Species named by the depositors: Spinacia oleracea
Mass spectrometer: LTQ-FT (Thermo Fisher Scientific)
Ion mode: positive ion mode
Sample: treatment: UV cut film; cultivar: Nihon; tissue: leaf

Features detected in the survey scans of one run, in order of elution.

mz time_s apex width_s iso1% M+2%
1252.600 1644 2.2e4 7 - -
679.370 1644 1.5e4 9 - -
1090.408 1644 1.0e4 13 - -
1253.575 1644 1.0e4 10 - -
612.209 1644 9.5e3 48 - -
934.637 1644 8.5e3 22 - -
957.472 1644 8.4e3 17 75 -
249.206 1644 7.4e3 20 - -
932.066 1646 1.9e4 11 - -
825.429 1646 1.7e4 13 42 -
1109.151 1646 1.0e4 7 - -
816.054 1646 9.0e3 13 - -
816.185 1646 8.3e3 20 - -
236.184 1648 2.6e4 18 - -
789.751 1648 1.3e4 13 - -
987.445 1648 1.2e4 12 58 -
425.275 1648 9.5e3 32 - -
815.808 1648 9.1e3 11 106 -
1108.865 1648 8.1e3 9 - -
539.607 1648 7.9e3 25 - -
933.070 1649 3.0e4 18 - -
825.393 1649 2.7e4 12 53 21
368.575 1649 8.1e3 28 - -
394.915 1651 1.1e4 7 - -
1087.243 1651 9.7e3 15 - -
1007.079 1651 9.7e3 8 - -
502.619 1651 9.2e3 11 - -
691.088 1653 2.3e4 15 - -
614.304 1653 2.0e4 16 - -
789.810 1653 1.7e4 15 - -
460.721 1653 1.4e4 18 - -
1006.938 1653 9.7e3 8 - -
815.932 1653 8.4e3 21 - -
691.071 1654 2.8e4 32 - -
614.287 1654 2.5e4 32 - -
789.792 1654 2.3e4 35 - -
552.861 1654 2.0e4 28 - -
614.296 1654 1.9e4 19 - -
1382.104 1654 1.8e4 21 - -
552.867 1654 1.7e4 24 - -
394.905 1654 1.5e4 22 - -
502.612 1654 1.4e4 12 - -
502.601 1654 1.4e4 30 - -
345.061 1654 1.2e4 8 - -
368.578 1654 1.1e4 13 - -
460.728 1654 1.1e4 17 - -
394.910 1654 1.0e4 19 - -
1058.208 1654 7.4e3 12 - -
921.424 1656 1.7e4 23 - -
425.280 1656 1.6e4 25 - -
1070.458 1656 1.5e4 22 113 -
789.774 1658 2.7e4 7 - -
552.852 1658 2.6e4 10 - -
1129.370 1658 2.4e4 18 84 -
394.896 1658 2.0e4 12 - -
502.592 1658 1.9e4 10 - -
460.712 1658 1.8e4 5 - -
1105.681 1658 1.7e4 15 - -
521.074 1658 1.3e4 12 52 -
1330.505 1658 7.4e3 10 108 -
552.840 1659 1.7e4 8 - -
394.890 1659 1.5e4 8 - -
691.042 1659 1.3e4 12 - -
394.901 1659 1.2e4 34 - -
691.080 1661 1.1e4 7 - -
541.615 1661 8.5e3 24 - -
425.284 1663 9.4e3 10 - -
1120.557 1664 7.5e3 8 - -
552.881 1668 1.4e4 23 - -
309.998 1668 1.2e4 17 - -
614.325 1669 2.0e4 10 - -
691.113 1669 1.9e4 15 - -
789.841 1669 1.5e4 29 - -
1252.600 1671 2.8e4 7 54 -
350.117 1671 2.6e4 22 - -
1104.534 1671 1.1e4 12 - -
503.338 1671 9.9e3 13 - -
460.739 1671 9.8e3 38 - -
610.213 1671 9.4e3 113 - -
957.471 1671 8.0e3 11 68 -
378.030 1671 7.5e3 43 - -
368.593 1671 7.4e3 25 - -
614.310 1673 1.8e4 21 - -
789.821 1673 1.7e4 25 - -
381.036 1673 1.5e4 25 - -
1382.151 1673 1.2e4 16 - -
502.622 1673 1.2e4 25 - -
616.291 1675 2.8e4 9 - -
309.998 1675 1.1e4 13 - -
1105.733 1677 1.1e4 25 - -
394.921 1677 9.3e3 41 - -
460.734 1679 9.7e3 18 - -
998.257 1680 2.0e4 9 200 -
614.330 1680 1.8e4 13 - -
1105.769 1680 1.1e4 11 - -
249.206 1680 8.5e3 28 - -
502.626 1682 9.0e3 41 - -
460.746 1682 8.2e3 9 - -
679.370 1684 2.9e4 11 31 -
861.510 1684 1.9e4 11 43 -
1120.558 1684 1.8e4 9 59 -
825.429 1684 1.5e4 11 - -
308.001 1684 1.2e4 25 - -
350.117 1686 2.7e4 37 - -
266.233 1686 8.8e3 42 - -
359.734 1688 7.3e3 22 - -
691.111 1690 1.4e4 15 - -
614.302 1692 1.9e4 40 - -
691.086 1692 1.9e4 37 - -
921.451 1692 1.2e4 51 - -
1307.592 1693 2.0e4 7 65 -
691.067 1693 1.9e4 5 - -
789.788 1693 1.5e4 18 - -
552.857 1693 1.3e4 16 - -
1075.533 1693 9.4e3 7 - -
460.717 1693 8.7e3 14 - -
236.184 1695 2.4e4 16 - -
1139.656 1695 1.8e4 44 63 -
541.282 1697 1.6e4 40 - -
308.001 1697 1.0e4 21 - -
425.299 1697 8.4e3 27 - -
266.233 1699 7.6e3 21 - -
460.728 1703 1.1e4 26 - -
249.206 1704 8.0e3 18 - -
1009.189 1706 2.3e4 6 - -
1382.147 1706 1.2e4 14 - -
1113.374 1706 1.1e4 8 86 -
810.459 1706 9.8e3 13 141 -
810.957 1707 1.2e4 17 - -
614.319 1707 1.1e4 10 - -
374.160 1709 1.8e4 8 - -
502.597 1709 9.6e3 15 - -
612.210 1709 9.0e3 91 - -
1143.386 1712 3.0e4 13 60 35
614.292 1712 2.0e4 22 - -
552.864 1712 1.8e4 20 - -
1105.711 1712 1.4e4 28 - -
359.077 1712 1.1e4 9 - -
425.289 1712 1.1e4 40 - -
1077.468 1712 9.6e3 13 115 -
368.585 1712 8.0e3 22 - -
811.125 1712 7.4e3 19 - -
691.073 1714 2.2e4 22 - -
394.903 1714 1.6e4 16 - -
552.873 1714 1.6e4 38 - -
921.426 1714 1.2e4 24 - -
394.912 1714 1.1e4 22 - -
502.606 1716 1.5e4 33 - -
1105.695 1716 1.3e4 14 - -
368.581 1716 9.9e3 37 - -
1002.457 1716 7.8e3 22 - -
985.429 1716 7.5e3 24 - -
552.849 1719 7.9e3 30 - -
309.998 1721 1.3e4 17 - -
394.915 1721 1.2e4 18 - -
502.613 1721 1.1e4 44 - -
308.001 1721 1.1e4 19 - -
847.144 1721 8.1e3 7 - -
249.206 1723 8.4e3 26 - -
350.117 1724 2.6e4 18 21 -
809.397 1724 1.5e4 20 - -
691.108 1726 1.7e4 13 - -
789.832 1726 1.4e4 9 - -
921.468 1726 1.1e4 11 - -
425.304 1726 9.8e3 9 - -
266.233 1726 9.3e3 21 - -
460.738 1726 9.2e3 15 - -
971.452 1728 2.1e4 20 51 15
541.282 1728 2.1e4 36 - -
614.313 1728 1.7e4 13 - -
552.885 1728 1.4e4 9 - -
502.627 1728 1.0e4 18 - -
425.299 1728 1.0e4 20 - -
394.922 1728 9.9e3 16 - -
739.340 1728 8.8e3 7 - -
921.436 1730 9.6e3 18 - -
789.804 1732 1.3e4 7 - -
381.036 1732 1.2e4 55 - -
308.001 1732 1.0e4 7 - -
236.184 1734 2.3e4 11 - -
1201.692 1734 1.3e4 7 113 -
721.178 1734 9.9e3 7 - -
1204.629 1735 1.3e4 7 - -
1204.876 1735 1.2e4 9 - -
502.596 1735 9.6e3 14 - -
394.899 1735 9.2e3 13 - -
1205.132 1735 8.2e3 13 - -
719.181 1735 7.4e3 9 - -
692.967 1739 2.0e4 7 - -
693.109 1739 1.7e4 9 - -
1210.936 1739 7.5e3 16 201 -
1409.628 1741 2.1e4 9 - -
789.819 1741 1.6e4 16 - -
815.788 1741 1.1e4 24 141 -
308.001 1741 9.7e3 7 - -
539.594 1741 9.0e3 35 48 -
692.823 1742 2.6e4 9 - -
614.293 1742 2.4e4 33 - -
552.864 1742 1.9e4 31 - -
1211.187 1742 1.8e4 15 114 -
